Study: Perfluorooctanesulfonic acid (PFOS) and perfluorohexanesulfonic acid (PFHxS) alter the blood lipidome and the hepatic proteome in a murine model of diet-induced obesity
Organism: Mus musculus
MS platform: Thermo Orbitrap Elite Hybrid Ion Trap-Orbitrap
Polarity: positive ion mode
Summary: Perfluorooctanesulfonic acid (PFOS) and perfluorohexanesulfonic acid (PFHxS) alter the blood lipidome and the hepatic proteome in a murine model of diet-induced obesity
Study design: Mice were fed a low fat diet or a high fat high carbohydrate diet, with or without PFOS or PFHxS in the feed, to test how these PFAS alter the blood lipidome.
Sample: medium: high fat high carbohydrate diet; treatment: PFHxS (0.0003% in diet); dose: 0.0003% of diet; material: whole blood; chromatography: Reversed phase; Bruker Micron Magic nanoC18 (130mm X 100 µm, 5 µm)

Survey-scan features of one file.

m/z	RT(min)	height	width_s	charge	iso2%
1191.303	5.23	9.8e2	31	-	-
925.270	5.27	1.8e4	10	1	43
1001.287	5.27	1.6e4	12	-	-
1146.325	5.27	7.7e3	10	-	-
1148.325	5.27	7.0e3	12	-	-
1220.344	5.27	4.3e3	10	1	-
1074.306	5.27	4.2e3	12	-	-
1003.284	5.27	3.6e3	12	1	-
947.220	5.27	3.4e3	9	1	76
1150.325	5.27	3.0e3	10	1	-
873.201	5.27	2.9e3	10	1	-
1296.363	5.27	2.1e3	10	1	-
853.248	5.27	1.6e3	38	-	-
1078.263	5.27	1.5e3	30	1	-
799.183	5.27	1.5e3	10	1	-
980.278	5.27	1.3e3	13	1	-
633.150	5.27	1.0e3	10	-	-
777.583	5.27	9.9e2	5	-	-
1225.342	5.27	9.2e2	28	-	-
857.205	5.27	9.0e2	42	-	-
835.238	5.27	8.6e2	12	-	-
970.246	5.27	8.1e2	19	-	-
783.186	5.27	7.9e2	8	-	-
585.626	5.27	7.8e2	28	-	-
614.179	5.30	1.0e3	58	-	-
911.237	5.30	1.0e3	40	-	-
1077.305	5.30	1.0e3	33	-	-
1225.300	5.30	9.0e2	18	-	-
624.236	5.32	1.2e3	107	-	-
434.882	5.34	7.0e3	13	-	-
452.870	5.34	5.0e3	6	-	-
454.867	5.34	4.5e3	11	-	-
350.987	5.34	1.1e3	51	-	-
389.112	5.39	1.1e3	121	-	-
425.215	5.47	7.7e2	100	-	-
465.143	5.54	1.7e3	140	-	-
432.885	5.58	1.3e4	10	-	-
431.891	5.58	1.5e3	8	-	-
419.316	5.58	1.3e3	105	1	-
469.329	5.58	8.9e2	104	-	-
969.247	5.60	1.1e3	25	-	-
529.073	5.60	8.5e2	32	-	-
615.139	5.65	2.7e3	107	-	-
654.124	5.65	9.9e2	27	-	-
522.113	5.67	1.3e3	85	-	-
776.580	5.72	3.3e3	16	-	-
734.569	5.72	1.9e3	13	-	-
802.614	5.77	8.2e2	51	-	-
710.664	5.82	1.9e3	29	-	-
587.706	5.82	1.3e3	27	-	-
862.543	5.82	8.6e2	48	-	-
658.672	5.82	8.6e2	28	-	-
644.673	5.82	8.1e2	16	-	-
576.715	5.82	8.0e2	52	-	-
824.596	5.86	1.2e3	39	-	-
852.595	5.89	1.0e3	56	-	-
830.613	5.89	9.6e2	68	-	-
590.714	5.92	3.8e3	83	-	-
584.697	5.92	3.1e3	90	-	-
726.628	5.92	3.0e3	72	-	-
682.664	5.92	1.5e3	64	-	-
846.578	5.92	1.2e3	27	-	-
714.716	5.92	8.9e2	73	-	-
516.740	5.92	8.6e2	58	-	-
546.750	5.95	3.4e3	57	-	-
568.732	5.95	3.3e3	81	-	-
404.819	5.95	3.1e3	52	-	-
666.699	5.95	3.1e3	69	1	21
562.715	5.95	2.7e3	99	-	-
540.733	5.95	2.6e3	50	-	-
704.646	5.95	2.6e3	36	-	-
688.681	5.95	2.3e3	51	-	-
426.801	5.95	2.1e3	57	-	-
442.766	5.95	1.8e3	23	-	-
548.727	5.95	1.6e3	23	-	-
577.680	5.95	1.6e3	39	-	-
675.692	5.95	1.6e3	111	-	-
669.675	5.95	1.4e3	104	-	-
572.785	5.95	1.2e3	19	-	-
786.648	5.95	1.2e3	62	-	-
808.631	5.95	1.2e3	62	-	-
663.718	5.95	1.1e3	16	-	-
500.804	5.95	9.4e2	23	-	-
436.810	5.95	9.0e2	12	-	-
526.764	5.95	8.6e2	33	-	-
690.658	5.95	8.5e2	49	-	-
732.646	5.99	1.4e3	88	-	-
726.689	5.99	8.5e2	117	-	-
868.560	6.03	1.6e3	58	-	-
445.775	6.03	1.3e3	36	-	-
805.650	6.06	8.1e2	104	-	-
1295.365	6.11	1.1e3	30	-	-
1222.345	6.13	1.7e3	31	-	-
817.623	6.13	8.8e2	81	-	-
874.576	6.15	1.4e3	61	-	-
1115.286	6.18	2.0e3	18	-	-
1150.324	6.18	1.4e3	17	-	-
873.202	6.18	9.0e2	44	-	-
624.237	6.18	8.6e2	49	-	-
910.237	6.18	8.1e2	16	-	-
811.606	6.28	8.5e2	87	-	-
728.624	6.40	7.8e2	50	-	-
754.713	6.54	9.0e2	99	-	-
434.882	6.60	2.9e3	15	-	-
454.867	6.60	1.6e3	12	-	-
392.288	6.64	1.3e3	36	-	-
450.873	6.64	9.9e2	11	-	-
618.738	6.64	9.4e2	142	-	-
578.741	6.70	1.9e3	101	-	-
527.744	6.70	1.0e3	62	-	-
533.761	6.72	1.2e3	129	-	-
760.670	6.72	7.7e2	42	-	-
720.733	6.81	1.2e3	56	-	-
584.758	6.83	1.2e3	92	-	-
448.783	6.88	2.7e3	138	-	-
469.329	6.88	8.0e2	30	-	-
511.779	6.90	7.7e2	20	-	-
669.735	6.98	1.5e3	60	-	-
450.873	7.00	1.0e3	16	-	-
608.210	7.00	8.2e2	26	-	-
720.672	7.03	9.8e2	89	-	-
805.710	7.03	9.0e2	89	-	-
358.071	7.07	1.3e3	51	-	-
442.826	7.21	9.5e2	16	-	-
492.052	7.25	7.8e2	27	-	-
929.711	7.49	7.8e2	65	-	-
799.693	7.52	8.6e2	110	-	-
436.879	7.57	8.2e2	21	-	-
431.892	7.57	7.9e2	18	-	-
448.099	7.64	7.8e2	33	-	-
432.885	7.74	5.7e3	21	1	-
454.867	7.74	1.6e3	6	-	-
527.804	7.84	1.1e3	91	-	-
851.756	7.84	9.0e2	15	-	-
436.870	7.87	1.9e3	28	-	-
754.805	7.87	8.8e2	32	-	-
430.853	7.92	1.4e3	15	-	-
708.759	8.01	1.0e3	196	-	-
436.809	8.01	8.0e2	14	-	-
1001.286	8.06	1.6e3	6	-	-
926.268	8.06	1.5e3	10	-	-
1116.744	8.09	8.1e2	32	-	-
929.712	8.33	7.9e2	32	-	-
450.873	8.36	1.3e3	15	-	-
452.870	8.38	1.9e3	11	-	-
454.867	8.38	1.7e3	12	-	-
456.864	8.38	8.3e2	14	-	-
935.729	8.40	8.9e2	144	-	-
612.782	8.43	8.9e2	141	-	-
560.872	8.52	2.4e3	7	-	-
618.830	8.52	1.1e3	12	-	-
624.787	8.52	8.5e2	20	-	-
714.776	8.60	1.4e3	176	-	-
748.756	8.66	8.8e2	50	-	-
476.807	8.81	7.8e2	29	-	-
452.881	8.93	3.5e3	267	-	-
1059.731	8.93	1.1e3	113	-	-
371.315	8.96	3.2e3	69	-	-
432.885	9.00	5.5e3	20	-	-
663.779	9.00	1.8e3	124	-	-
929.772	9.00	1.5e3	116	-	-
766.778	9.04	1.2e3	105	-	-
515.831	9.04	8.3e2	92	-	-
1116.744	9.04	8.3e2	95	-	-
372.319	9.06	1.1e3	21	-	-
850.751	9.06	9.5e2	24	-	-
469.081	9.11	8.0e2	31	-	-
590.773	9.11	7.7e2	11	-	-
1110.728	9.14	8.7e2	98	-	-
742.739	9.14	8.0e2	71	-	-
492.052	9.16	7.8e2	25	-	-
1065.747	9.18	1.0e3	147	-	-
923.755	9.21	1.7e3	89	1	-
578.801	9.21	1.3e3	239	-	-
618.773	9.28	7.8e2	6	-	-
572.845	9.30	2.4e3	132	-	-
709.764	9.30	8.3e2	144	-	-
799.754	9.38	1.3e3	162	-	-
450.873	9.38	1.1e3	35	-	-
431.892	9.38	9.3e2	35	-	-
930.776	9.38	9.1e2	160	-	-
453.880	9.38	7.9e2	82	-	-
393.297	9.44	6.7e3	31	-	-
736.783	9.44	1.3e3	74	-	-
452.871	9.46	2.6e3	17	-	-
845.799	9.46	1.4e3	92	-	-
606.825	9.46	1.4e3	106	-	-
878.775	9.46	1.1e3	100	-	-
476.842	9.46	1.0e3	72	-	-
793.797	9.49	2.6e3	130	-	-
630.804	9.49	1.0e3	62	-	-
521.787	9.49	7.9e2	86	-	-
566.828	9.51	2.3e3	74	-	-
488.872	9.51	8.3e2	55	-	-
579.806	9.51	8.0e2	29	-	-
437.875	9.51	7.9e2	26	-	-
703.807	9.55	1.3e3	107	-	-
430.853	9.55	9.9e2	45	-	-
1195.706	9.55	8.8e2	65	-	-
787.780	9.57	1.8e3	159	1	-
838.777	9.57	1.8e3	97	-	-
742.800	9.57	1.3e3	105	-	-
963.751	9.57	7.7e2	32	-	-
708.819	9.59	2.5e3	141	-	-
896.797	9.59	9.7e2	102	-	-
890.780	9.59	9.5e2	107	-	-
1032.772	9.59	7.8e2	66	-	-
657.822	9.62	2.6e3	95	-	-
974.753	9.62	1.3e3	81	-	-
1195.766	9.62	9.3e2	142	-	-
987.731	9.66	9.0e2	89	-	-
436.870	9.70	1.6e3	105	-	-
715.781	9.70	1.2e3	98	-	-
657.762	9.70	1.1e3	55	-	-
573.850	9.70	1.1e3	88	-	-
365.105	9.74	4.4e3	515	-	-
702.802	9.74	2.1e3	108	-	-
968.795	9.74	1.8e3	153	-	-
760.822	9.74	1.4e3	133	-	-
975.757	9.74	9.8e2	102	-	-
376.899	9.74	8.7e2	109	-	-
844.794	9.78	2.0e3	147	-	-
709.824	9.78	1.9e3	88	-	-
980.769	9.78	1.4e3	58	1	-
1059.790	9.78	1.4e3	105	-	-
787.841	9.82	3.4e3	921	-	-
521.848	9.82	2.3e3	140	-	-
651.805	9.82	2.2e3	121	-	-
658.827	9.84	1.1e3	29	-	-
872.758	9.84	9.8e2	98	-	-
702.787	9.84	7.7e2	155	-	-
1053.773	9.87	1.4e3	61	-	-
793.736	9.87	1.0e3	42	-	-
385.873	9.87	9.9e2	77	-	-
1014.750	9.87	8.9e2	175	-	-
724.831	9.87	8.6e2	103	-	-
1144.768	9.87	7.9e2	146	-	-
1189.749	9.89	9.6e2	44	-	-
366.109	9.89	9.5e2	37	-	-
685.846	9.89	8.7e2	75	-	-
567.833	9.89	8.2e2	55	-	-
618.830	9.92	1.3e3	51	-	-
794.802	9.92	1.0e3	78	-	-
760.762	9.92	8.6e2	101	-	-
923.815	9.94	2.3e3	154	-	-
974.812	9.94	1.8e3	154	-	-
624.847	9.94	1.1e3	78	-	-
827.778	9.96	7.9e2	14	-	-
917.798	9.99	1.8e3	136	-	-
470.850	9.99	9.5e2	117	-	-
838.838	10.01	3.0e3	677	-	-
839.782	10.08	1.1e3	78	-	-
375.077	10.08	7.7e2	20	-	-
1138.751	10.11	8.7e2	121	-	-
430.888	10.13	1.7e4	7	1	80
428.891	10.13	7.9e3	7	-	-
434.882	10.13	5.9e3	7	-	-
452.870	10.13	5.8e3	8	-	-
454.867	10.13	4.8e3	5	-	-
456.865	10.13	1.9e3	7	-	-
866.801	10.13	1.2e3	68	-	-
369.122	10.33	1.3e3	282	-	-
395.062	10.33	8.4e2	97	-	-
385.153	10.37	7.8e2	48	-	-
618.830	10.44	1.5e3	25	-	-
754.805	10.44	1.4e3	21	-	-
371.315	10.60	3.2e3	31	-	-
753.784	10.65	8.4e2	130	-	-
430.888	10.67	1.2e4	9	1	86
428.891	10.67	6.0e3	8	-	-
452.870	10.67	5.6e3	7	-	-
454.867	10.67	4.3e3	7	-	-
434.882	10.67	4.2e3	8	-	-
450.873	10.67	2.9e3	7	-	-
456.864	10.67	1.7e3	13	-	-
436.879	10.67	9.0e2	13	-	-
1104.771	10.78	1.1e3	108	-	-
1246.763	10.78	8.4e2	109	-	-
582.103	10.90	8.7e2	63	-	-
1008.793	10.93	1.2e3	127	-	-
673.833	10.93	8.2e2	35	-	-
1110.788	11.01	1.2e3	72	-	-
432.885	11.15	6.1e3	28	-	-
428.891	11.15	4.3e3	20	-	-
452.870	11.15	3.2e3	10	-	-
454.867	11.15	2.7e3	18	-	-
450.873	11.15	1.6e3	18	-	-
481.834	11.15	1.3e3	23	-	-
456.864	11.15	1.1e3	27	-	-
469.106	11.15	7.9e2	27	-	-
566.812	11.31	1.2e3	54	-	-
352.055	11.38	8.4e2	34	-	-
385.873	11.41	7.8e2	25	-	-
358.070	11.43	1.1e3	77	-	-
464.894	11.43	9.5e2	86	-	-
374.102	11.46	1.3e3	52	-	-
1144.768	11.73	8.1e2	37	-	-
794.802	12.00	7.7e2	22	-	-
393.297	12.13	9.6e3	98	-	-
450.873	12.13	2.0e3	17	-	-
456.864	12.13	1.3e3	16	-	-
372.319	12.23	9.6e2	47	-	-
392.288	12.30	2.0e3	117	-	-
481.154	12.30	8.9e2	84	-	-
371.316	12.37	3.8e3	56	-	-
394.301	12.37	2.2e3	30	-	-
522.113	12.37	1.2e3	65	-	-
601.088	12.40	1.3e3	240	-	-
452.870	12.47	3.2e3	8	-	-
454.867	12.47	2.7e3	12	-	-
483.076	12.47	8.5e2	65	-	-
430.888	12.51	1.3e4	10	1	84
428.891	12.51	6.2e3	10	-	-
450.873	12.51	2.5e3	8	-	-
430.888	12.69	2.1e4	12	1	88
428.891	12.69	1.0e4	12	1	-
434.882	12.69	7.7e3	10	1	29
452.870	12.69	5.8e3	12	-	-
454.867	12.69	5.2e3	12	-	-
450.873	12.69	3.4e3	12	-	-
456.864	12.69	2.2e3	12	-	-
1104.771	12.69	1.0e3	83	-	-
389.251	12.69	8.3e2	9	-	-
358.071	12.73	1.1e3	27	-	-
350.987	12.85	9.5e2	70	-	-
363.070	12.91	1.4e3	23	-	-
759.222	13.23	1.3e3	16	-	-
540.159	13.34	1.1e3	180	-	-
432.090	13.43	1.2e3	22	-	-
424.897	13.45	1.2e3	12	-	-
385.153	13.45	8.3e2	72	-	-
648.849	13.45	8.0e2	58	-	-
670.174	13.48	1.1e3	30	-	-
361.147	13.50	9.9e2	12	-	-
430.888	13.53	1.6e4	29	-	-
452.870	13.53	5.9e3	29	-	-
454.867	13.53	5.9e3	16	-	-
429.895	13.53	8.3e2	45	-	-
397.123	13.81	9.0e2	13	-	-
1195.765	13.93	7.8e2	71	-	-
981.774	13.98	8.9e2	41	-	-
356.073	14.00	4.5e3	15	-	-
1144.769	14.04	9.4e2	73	-	-
430.888	14.22	1.9e4	18	1	89
428.891	14.22	9.9e3	14	1	-
452.870	14.22	6.6e3	10	-	-
434.882	14.22	6.6e3	14	-	-
454.867	14.22	5.4e3	10	-	-
450.873	14.22	3.2e3	12	-	-
456.864	14.22	2.6e3	8	-	-
436.880	14.22	1.3e3	15	-	-
369.129	14.27	1.0e3	12	-	-
754.805	14.49	8.4e2	30	-	-
957.795	14.52	7.7e2	34	-	-
527.069	14.73	1.1e3	35	-	-
450.873	14.89	1.5e3	18	-	-
1195.766	14.92	8.9e2	68	-	-
407.096	14.98	1.5e3	16	-	-
358.049	15.02	8.7e2	20	-	-
430.888	15.44	1.5e4	7	1	77
428.891	15.44	5.8e3	9	-	-
452.870	15.44	5.6e3	6	-	-
434.882	15.44	4.9e3	9	-	-
454.867	15.44	4.2e3	6	-	-
450.873	15.44	3.1e3	6	-	-
456.864	15.44	1.9e3	6	-	-
436.879	15.44	1.2e3	9	-	-
358.070	15.62	9.9e2	28	-	-
658.827	15.69	8.1e2	35	-	-
413.155	15.83	7.7e2	17	-	-
452.870	16.06	5.4e3	12	-	-
454.867	16.06	4.5e3	12	-	-
450.873	16.06	3.1e3	12	-	-
456.864	16.06	2.1e3	11	-	-
436.879	16.06	1.3e3	26	-	-
433.889	16.13	1.2e3	38	-	-
1002.776	16.13	1.1e3	72	-	-
577.262	16.18	1.5e3	10	-	-
685.845	16.22	9.9e2	82	-	-
703.808	16.25	8.1e2	53	-	-
724.831	16.25	7.7e2	26	-	-
430.888	16.27	1.6e4	22	1	85
428.891	16.27	7.8e3	22	1	-
434.882	16.27	5.4e3	25	1	-
452.870	16.41	3.9e3	12	-	-
450.873	16.41	2.5e3	23	-	-
464.150	16.43	7.8e2	13	-	-
451.122	16.51	1.8e3	15	-	-
424.897	16.84	1.3e3	63	-	-
566.828	16.86	9.6e2	19	-	-
431.892	16.96	1.4e3	9	-	-
597.152	17.04	9.0e2	15	-	-
430.914	17.06	5.6e3	650	-	-
872.818	17.06	1.8e3	330	-	-
702.863	17.13	3.1e3	576	-	-
651.806	17.13	8.0e2	61	-	-
453.880	17.13	7.8e2	88	-	-
509.874	17.15	1.7e3	125	-	-
367.196	17.15	1.3e3	12	-	-
597.852	17.15	8.4e2	49	-	-
